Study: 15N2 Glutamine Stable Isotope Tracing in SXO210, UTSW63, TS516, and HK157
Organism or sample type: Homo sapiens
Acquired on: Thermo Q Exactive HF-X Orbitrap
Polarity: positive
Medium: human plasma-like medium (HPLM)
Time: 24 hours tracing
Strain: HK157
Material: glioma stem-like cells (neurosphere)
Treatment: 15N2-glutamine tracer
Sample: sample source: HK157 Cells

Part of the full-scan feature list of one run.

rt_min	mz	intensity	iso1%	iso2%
12.88	336.943	3.6e4	-	-
12.88	268.132	2.8e4	-	-
12.88	263.081	2.4e4	-	-
12.88	158.165	2.4e4	-	-
12.90	338.340	2.8e4	-	-
12.90	404.175	2.7e4	-	-
12.90	250.038	2.3e4	-	-
12.90	188.175	2.2e4	-	-
12.92	183.061	7.1e4	-	-
12.92	270.953	5.2e4	-	-
12.92	166.086	3.4e4	-	-
12.92	98.919	3.1e4	-	-
12.92	148.096	2.5e4	-	-
12.94	126.970	2.2e5	-	-
12.94	191.076	9.4e4	-	-
12.94	363.045	4.7e4	-	-
12.94	213.159	4.5e4	-	-
12.94	169.094	3.8e4	-	-
12.94	110.060	3.7e4	-	-
12.96	132.076	1.0e5	-	-
12.96	122.057	5.5e4	-	-
12.98	207.050	4.2e4	-	-
12.98	419.314	3.4e4	-	-
12.98	215.027	2.2e4	-	-
13.00	276.961	6.7e4	-	-
13.00	385.027	4.6e4	-	-
13.00	143.106	2.7e4	-	-
13.00	82.945	2.5e4	-	-
13.00	502.997	2.2e4	-	-
13.02	189.073	1.5e5	-	-
13.02	250.024	1.4e5	-	-
13.02	167.996	4.0e4	-	-
13.02	178.986	3.0e4	-	-
13.02	494.848	2.9e4	-	-
13.02	274.943	2.9e4	-	-
13.02	327.078	2.6e4	-	-
13.04	314.917	1.2e5	-	-
13.04	254.979	8.8e4	-	-
13.04	158.012	3.4e4	-	-
13.04	223.000	2.6e4	-	-
13.06	172.975	6.0e4	-	-
13.06	232.997	3.6e4	-	-
13.06	158.922	2.7e4	-	-
13.06	120.065	2.6e4	-	-
13.06	276.195	2.4e4	-	-
13.06	157.097	2.3e4	-	-
13.08	292.935	3.1e4	-	-
13.08	195.122	2.7e4	-	-
13.08	315.066	2.6e4	-	-
13.10	299.943	3.5e4	-	-
13.10	107.085	2.8e4	-	-
13.12	122.107	6.2e4	-	-
13.12	147.076	2.8e4	-	-
13.12	588.799	2.6e4	-	-
13.14	105.042	3.0e4	-	-
13.14	312.944	2.5e4	-	-
13.14	89.086	2.2e4	-	-
13.16	168.945	3.0e4	-	-
13.16	316.914	2.5e4	-	-
13.16	377.925	2.2e4	-	-
13.18	178.035	3.0e4	-	-
13.18	223.997	2.6e4	-	-
13.20	469.853	5.2e4	-	-
13.20	299.061	4.0e4	-	-
13.20	115.094	2.6e4	-	-
13.20	533.838	2.4e4	-	-
13.21	150.026	3.2e4	-	-
13.21	112.112	2.9e4	-	-
13.21	542.813	2.8e4	-	-
13.21	151.096	2.6e4	-	-
13.21	148.060	2.3e4	-	-
13.21	85.076	2.1e4	-	-
13.23	208.934	2.2e4	-	-
13.23	240.097	2.1e4	-	-
13.25	107.085	2.7e4	-	-
13.27	403.178	3.7e4	-	-
13.27	148.096	2.8e4	-	-
13.29	510.837	2.9e4	-	-
13.29	97.065	2.2e4	-	-
13.29	315.066	2.1e4	-	-
13.31	331.943	3.4e4	-	-
13.31	390.981	2.9e4	-	-
13.31	250.037	2.7e4	-	-
13.33	137.071	3.7e4	-	-
13.33	281.050	2.6e4	-	-
13.35	468.853	2.5e5	-	-
13.35	668.814	4.1e4	-	-
13.35	104.107	3.8e4	-	-
13.35	545.997	2.9e4	-	-
13.35	258.951	2.8e4	-	-
13.35	84.064	2.5e4	-	-
13.37	431.083	1.3e5	-	-
13.37	239.027	9.5e4	-	-
13.37	97.076	3.2e4	-	-
13.37	422.863	2.8e4	-	-
13.37	195.087	2.8e4	-	-
13.39	77.071	3.9e4	-	-
13.39	355.010	3.4e4	-	-
13.39	786.782	3.4e4	-	-
13.39	352.936	3.0e4	-	-
